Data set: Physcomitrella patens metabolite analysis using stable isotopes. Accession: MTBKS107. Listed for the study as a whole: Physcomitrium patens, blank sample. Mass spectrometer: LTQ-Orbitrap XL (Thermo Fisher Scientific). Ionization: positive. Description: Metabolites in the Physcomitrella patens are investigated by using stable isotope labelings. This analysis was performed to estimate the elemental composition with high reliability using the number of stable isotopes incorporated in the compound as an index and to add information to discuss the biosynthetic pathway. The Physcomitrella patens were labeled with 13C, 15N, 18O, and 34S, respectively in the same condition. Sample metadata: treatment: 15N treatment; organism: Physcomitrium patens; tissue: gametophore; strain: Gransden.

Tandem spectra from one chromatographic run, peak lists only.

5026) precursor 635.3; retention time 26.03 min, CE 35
[{469.2, 46} {473.2, 50} {591.2, 78} {608.4, 287} {609.2, 1000} {618.2, 305} {619.2, 488}]

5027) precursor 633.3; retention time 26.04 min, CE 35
[{587.2, 53} {605.2, 1000} {615.1, 207}]

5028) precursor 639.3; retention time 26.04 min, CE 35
[{612.3, 67} {622.2, 1000}]

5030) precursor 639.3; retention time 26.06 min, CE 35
[{471.2, 45} {609.2, 494} {610.2, 151} {611.2, 77} {619.3, 243} {620.3, 367} {621.3, 1000} {622.2, 256}]

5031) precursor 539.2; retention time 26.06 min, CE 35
[{255.2, 48} {273.2, 177} {291.1, 1000} {503.2, 66} {521.0, 123}]

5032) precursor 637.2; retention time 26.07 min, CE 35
[{473.2, 45} {591.3, 70} {608.4, 234} {609.2, 1000} {618.4, 396} {619.3, 389}]

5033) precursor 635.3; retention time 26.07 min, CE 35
[{472.2, 41} {589.2, 56} {606.2, 74} {607.2, 153} {617.2, 1000}]

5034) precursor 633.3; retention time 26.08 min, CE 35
[{587.2, 63} {605.2, 1000} {615.1, 225}]

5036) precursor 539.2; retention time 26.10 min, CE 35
[{273.2, 141} {291.1, 1000} {503.1, 42} {520.8, 80}]

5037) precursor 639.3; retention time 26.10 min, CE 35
[{471.2, 48} {593.3, 48} {610.2, 76} {611.2, 73} {620.4, 216} {621.3, 1000}]

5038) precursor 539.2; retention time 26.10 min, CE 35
[{216.0, 42} {273.1, 71} {274.1, 208} {291.1, 473} {292.1, 1000} {455.1, 42} {496.5, 62} {503.8, 41} {504.4, 71} {521.4, 52} {522.1, 220} {531.0, 152}]

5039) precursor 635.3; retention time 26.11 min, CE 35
[{468.2, 46} {472.2, 44} {589.3, 50} {606.1, 71} {607.3, 132} {616.6, 90} {617.3, 1000}]

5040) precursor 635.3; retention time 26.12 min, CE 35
[{469.1, 51} {473.2, 102} {499.1, 64} {500.3, 99} {590.4, 52} {591.3, 115} {608.7, 457} {609.3, 967} {618.2, 507} {619.2, 1000}]

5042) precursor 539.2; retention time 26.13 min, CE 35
[{273.3, 139} {291.1, 1000} {503.1, 47} {520.9, 60}]

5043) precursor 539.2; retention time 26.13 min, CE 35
[{256.3, 78} {273.3, 102} {274.2, 158} {291.1, 588} {292.2, 1000} {504.1, 110} {521.4, 51} {522.1, 200} {530.5, 80} {531.3, 115}]

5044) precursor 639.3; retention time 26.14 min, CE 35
[{471.3, 43} {611.3, 42} {620.3, 185} {621.3, 1000}]

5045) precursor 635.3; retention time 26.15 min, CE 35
[{468.2, 41} {472.2, 47} {589.3, 48} {606.5, 47} {607.3, 81} {617.2, 1000}]

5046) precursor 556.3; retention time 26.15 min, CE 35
[{419.8, 51} {420.4, 80} {456.2, 57} {511.2, 65} {512.3, 59} {520.0, 97} {524.7, 56} {534.2, 51} {538.0, 272} {538.7, 1000} {541.3, 54} {542.5, 66} {547.0, 249} {547.8, 68}]

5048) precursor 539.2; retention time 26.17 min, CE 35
[{273.2, 130} {291.1, 1000} {503.1, 48} {520.8, 65}]

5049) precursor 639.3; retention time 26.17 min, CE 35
[{611.4, 45} {620.4, 150} {621.2, 1000}]

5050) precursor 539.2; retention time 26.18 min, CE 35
[{256.2, 75} {273.3, 79} {274.3, 120} {291.1, 439} {292.2, 1000} {478.0, 63} {504.1, 103} {521.5, 90} {522.3, 280} {530.5, 53} {531.3, 146}]

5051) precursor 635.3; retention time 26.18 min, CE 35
[{468.3, 46} {472.2, 44} {589.2, 46} {607.3, 73} {617.2, 1000}]

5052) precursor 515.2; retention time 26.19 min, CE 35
[{193.1, 58} {211.1, 65} {231.2, 132} {249.2, 1000} {267.2, 396} {435.2, 46} {441.0, 40} {453.2, 48} {471.2, 116} {479.2, 170} {496.6, 194} {497.3, 762}]

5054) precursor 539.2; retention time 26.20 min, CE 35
[{273.2, 146} {291.1, 1000} {503.0, 50} {520.8, 105}]

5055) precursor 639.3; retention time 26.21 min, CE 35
[{471.3, 51} {611.3, 41} {620.3, 127} {621.2, 1000}]

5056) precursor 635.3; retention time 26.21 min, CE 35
[{468.2, 49} {589.2, 41} {607.2, 92} {617.2, 1000}]

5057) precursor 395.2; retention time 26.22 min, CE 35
[{247.2, 106} {349.2, 119} {377.2, 1000}]

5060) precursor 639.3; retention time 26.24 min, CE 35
[{471.3, 65} {609.2, 226} {610.3, 83} {611.2, 51} {619.4, 217} {620.4, 336} {621.2, 1000} {622.3, 343}]

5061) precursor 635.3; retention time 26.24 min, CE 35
[{468.2, 57} {589.3, 40} {606.4, 62} {607.3, 77} {617.2, 1000}]

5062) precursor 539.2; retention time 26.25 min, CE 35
[{189.2, 54} {197.1, 101} {207.2, 80} {255.2, 55} {273.2, 277} {291.1, 1000} {455.2, 59} {503.1, 93} {521.1, 191}]

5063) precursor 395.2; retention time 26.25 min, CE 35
[{247.2, 110} {349.2, 116} {377.1, 1000}]

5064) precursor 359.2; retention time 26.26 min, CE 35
[{211.0, 169} {229.1, 50} {313.1, 121} {341.1, 1000}]

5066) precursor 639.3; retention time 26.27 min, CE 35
[{471.3, 56} {609.2, 182} {610.2, 67} {619.4, 191} {620.5, 329} {621.3, 1000} {622.3, 316}]

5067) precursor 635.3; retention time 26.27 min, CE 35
[{468.2, 54} {607.2, 71} {617.2, 1000}]

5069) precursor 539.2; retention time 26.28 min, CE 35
[{179.1, 49} {189.1, 87} {197.1, 253} {207.2, 217} {255.2, 70} {273.2, 402} {291.1, 1000} {455.2, 156} {495.2, 48} {503.1, 84} {520.6, 109} {521.2, 196} {530.1, 41}]

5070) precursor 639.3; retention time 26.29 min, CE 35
[{622.2, 1000}]

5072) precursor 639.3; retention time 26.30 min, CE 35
[{471.2, 69} {609.1, 100} {619.2, 146} {620.2, 261} {621.3, 1000} {622.2, 287}]

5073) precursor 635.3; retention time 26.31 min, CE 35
[{468.2, 52} {472.3, 48} {607.3, 43} {617.2, 1000}]

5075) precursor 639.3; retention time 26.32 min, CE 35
[{472.1, 43} {622.2, 1000}]

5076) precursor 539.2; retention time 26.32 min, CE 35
[{189.2, 92} {197.2, 277} {207.2, 224} {215.3, 41} {255.2, 60} {273.2, 397} {291.1, 1000} {455.2, 154} {503.0, 60} {520.5, 76} {521.2, 205}]

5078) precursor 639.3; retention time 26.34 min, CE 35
[{471.3, 60} {609.2, 57} {619.3, 219} {620.5, 333} {621.3, 1000} {622.2, 363}]

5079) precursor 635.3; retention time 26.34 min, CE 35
[{468.2, 52} {472.2, 63} {617.2, 1000}]

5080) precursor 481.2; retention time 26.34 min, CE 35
[{159.1, 111} {187.2, 70} {215.2, 141} {233.3, 186} {243.3, 52} {271.2, 89} {311.2, 196} {363.3, 76} {419.2, 195} {427.2, 48} {437.1, 108} {445.1, 1000} {462.4, 94} {463.1, 850}]

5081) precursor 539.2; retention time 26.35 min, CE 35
[{189.3, 44} {197.2, 141} {207.2, 111} {255.3, 59} {273.2, 318} {291.1, 1000} {455.2, 86} {521.1, 162}]

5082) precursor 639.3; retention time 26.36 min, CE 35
[{472.3, 41} {622.2, 1000}]

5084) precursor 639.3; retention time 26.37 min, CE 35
[{471.2, 59} {619.4, 170} {620.4, 338} {621.2, 1000} {622.2, 322}]

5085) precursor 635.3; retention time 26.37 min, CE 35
[{468.3, 58} {472.2, 48} {617.3, 1000}]

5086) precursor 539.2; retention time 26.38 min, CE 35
[{197.2, 83} {207.2, 58} {255.2, 52} {273.2, 265} {291.1, 1000} {455.3, 46} {521.1, 129}]

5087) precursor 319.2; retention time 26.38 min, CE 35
[{263.1, 1000} {301.1, 59}]

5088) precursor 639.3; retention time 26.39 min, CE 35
[{622.2, 1000}]

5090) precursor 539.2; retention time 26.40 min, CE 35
[{255.3, 42} {273.1, 223} {291.1, 1000} {521.0, 93}]

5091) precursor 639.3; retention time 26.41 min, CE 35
[{471.3, 63} {620.5, 150} {621.3, 1000}]

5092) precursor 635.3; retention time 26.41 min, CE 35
[{468.2, 61} {617.2, 1000}]

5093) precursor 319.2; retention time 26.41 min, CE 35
[{263.1, 1000} {301.1, 80}]

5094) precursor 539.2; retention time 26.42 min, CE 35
[{189.2, 41} {197.1, 99} {198.2, 86} {207.2, 72} {208.3, 57} {256.3, 68} {273.2, 135} {274.3, 316} {291.3, 755} {292.2, 1000} {456.4, 64} {496.4, 49} {522.2, 349}]

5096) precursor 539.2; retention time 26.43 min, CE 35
[{255.3, 41} {273.2, 215} {291.1, 1000} {521.0, 91}]

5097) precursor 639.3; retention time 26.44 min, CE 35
[{471.2, 62} {621.2, 1000}]

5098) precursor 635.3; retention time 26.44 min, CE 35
[{468.2, 55} {617.2, 1000}]

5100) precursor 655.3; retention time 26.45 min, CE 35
[{279.2, 40} {417.2, 308} {499.1, 82} {517.2, 200} {609.3, 51} {636.4, 197} {637.2, 1000}]

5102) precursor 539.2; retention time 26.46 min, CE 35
[{197.2, 46} {255.2, 44} {273.1, 221} {291.1, 1000} {520.9, 115}]
